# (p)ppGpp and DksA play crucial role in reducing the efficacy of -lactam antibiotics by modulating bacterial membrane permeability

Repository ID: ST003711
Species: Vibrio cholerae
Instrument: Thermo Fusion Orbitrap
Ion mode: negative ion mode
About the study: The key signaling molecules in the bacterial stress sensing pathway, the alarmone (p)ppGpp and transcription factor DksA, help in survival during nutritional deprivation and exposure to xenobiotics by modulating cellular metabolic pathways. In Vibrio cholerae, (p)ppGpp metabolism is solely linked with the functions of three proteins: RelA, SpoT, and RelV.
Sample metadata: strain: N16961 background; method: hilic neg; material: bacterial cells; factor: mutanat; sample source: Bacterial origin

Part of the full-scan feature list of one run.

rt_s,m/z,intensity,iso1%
1267,402.7495,7.3e3,-
1267,418.7814,5.5e3,-
1267,200.1737,5.0e3,-
1267,376.6843,5.0e3,-
1271,322.7441,3.1e4,-
1271,520.6779,6.5e3,-
1271,206.8790,5.6e3,-
1271,352.2131,4.4e3,-
1273,324.7415,1.4e4,-
1273,322.8015,7.4e3,-
1273,470.6667,5.3e3,-
1275,406.7446,6.0e3,-
1275,592.6309,5.4e3,-
1275,306.8535,5.1e3,-
1275,341.7499,4.4e3,-
1276,134.8945,4.4e4,-
1276,248.8114,2.7e4,-
1276,496.6333,6.9e3,-
1276,544.6573,4.8e3,-
1278,304.7729,1.5e4,-
1278,282.7830,5.4e3,-
1278,346.8459,5.2e3,-
1278,498.6307,4.9e3,-
1278,223.0824,4.7e3,-
1280,394.6794,1.2e4,-
1280,534.6463,5.7e3,-
1280,546.5967,4.5e3,-
1280,384.8834,4.3e3,-
1282,458.6591,5.8e3,-
1282,243.0063,5.5e3,-
1282,166.9936,5.3e3,-
1282,666.4807,5.0e3,-
1283,478.6795,9.1e3,-
1283,450.6459,4.7e3,-
1283,452.6439,4.5e3,-
1285,360.7395,6.6e3,-
1285,378.7052,6.4e3,-
1285,518.6151,5.5e3,-
1285,440.6582,5.1e3,-
1287,396.6767,1.6e4,-
1287,380.7026,1.3e4,-
1287,422.7187,8.6e3,-
1287,169.8770,8.3e3,-
1287,376.7134,7.4e3,-
1287,108.0215,6.9e3,-
1287,572.5814,6.4e3,-
1287,400.6716,5.5e3,-
1287,207.1391,4.7e3,-
1287,550.6185,4.7e3,-
1287,99.0086,4.4e3,-
1289,382.7000,8.3e3,-
1289,650.5072,4.9e3,-
1289,420.9653,4.8e3,-
1291,306.7702,1.6e4,-
1291,554.6100,7.2e3,-
1291,376.6841,5.9e3,-
1291,142.0508,5.3e3,-
1292,492.6566,6.2e3,-
1292,194.9058,5.8e3,-
1292,154.0369,5.2e3,-
1292,219.1755,4.5e3,-
1292,349.7632,4.4e3,-
1294,548.5367,5.9e3,-
1294,145.1128,4.9e3,-
1294,502.6566,4.4e3,-
1296,280.8876,9.7e3,-
1296,267.2332,5.9e3,-
1296,356.7156,4.6e3,-
1298,684.4523,4.8e3,-
1299,474.6041,7.8e3,-
1299,668.4779,6.7e3,-
1299,340.7728,6.2e3,-
1299,100.9645,5.4e3,-
1301,394.7368,7.6e3,-
1301,486.6406,4.9e3,-
1303,552.6131,8.3e3,-
1305,416.8475,5.3e3,-
1305,264.9136,4.8e3,-
1305,588.5251,4.7e3,-
1305,134.8660,4.3e3,-
1306,472.6066,1.3e4,-
1306,568.5863,9.6e3,-
1306,644.4895,5.6e3,-
1306,108.0214,5.6e3,-
1306,159.1025,4.7e3,-
1306,378.8646,4.4e3,-
1308,466.5917,5.5e3,-
1310,698.3992,6.1e3,-
1310,458.6301,5.5e3,-
1310,468.2476,4.8e3,-
1310,356.8177,4.7e3,-
1312,622.4693,5.4e3,-
1312,664.4554,5.1e3,-
1314,206.1631,5.4e3,-
1314,328.9007,5.3e3,-
1314,384.8834,5.1e3,-
1314,674.4390,5.0e3,-
1314,99.0450,4.5e3,-
1315,480.6772,6.9e3,-
1315,169.8771,6.8e3,-
1315,118.9181,6.1e3,-
1315,682.4253,5.8e3,-
1315,225.1861,4.4e3,-
1317,128.9594,4.2e4,-
1317,193.8156,5.1e3,-
1317,291.0275,5.0e3,-
1317,370.9913,4.4e3,-
1319,354.8202,6.8e3,-
1319,594.4875,4.7e3,-
1319,311.2959,4.5e3,-
1321,201.8020,9.5e3,-
1321,154.9473,5.5e3,-
1321,532.5626,5.4e3,-
1321,206.8790,5.3e3,-
1322,159.1025,5.3e3,-
1324,296.9188,6.2e3,-
1324,145.0869,5.1e3,-
1324,666.4804,4.8e3,-
1324,200.1737,4.7e3,-
1326,538.5264,8.6e3,-
1326,460.5990,6.3e3,-
1326,343.7420,4.6e3,-
1326,110.0246,4.4e3,-
1328,256.8431,7.9e3,-
1331,128.9594,4.9e4,-
1331,267.2332,4.7e3,-
1333,134.9444,5.1e3,-
1333,155.8655,4.5e3,-
1335,195.8108,5.1e4,-
1335,340.7728,5.6e3,-
1335,470.6668,5.3e3,-
1337,199.8050,3.5e4,-
1342,330.7757,6.5e3,-
1344,538.5253,9.0e3,-
1344,752.3640,6.0e3,-
1344,85.9994,5.2e3,-
1345,330.8331,5.7e3,-
1345,768.3377,5.0e3,-
1345,113.0242,4.4e3,-
1345,780.2872,4.4e3,-
1347,169.8770,7.1e3,-
1347,298.1565,5.4e3,-
1347,586.5288,5.0e3,-
1347,446.7816,4.9e3,-
1349,162.8390,3.8e4,-
1349,306.8535,5.5e3,-
1349,420.7396,4.9e3,-
1349,828.2937,4.7e3,-
1349,452.6378,4.7e3,-
1354,285.2713,4.9e3,-
1356,600.4767,4.6e3,-
1360,768.3374,6.3e3,-
1361,430.7684,6.2e3,-
1363,578.5866,4.6e3,-
1363,384.8308,4.4e3,-
1363,702.3598,4.4e3,-
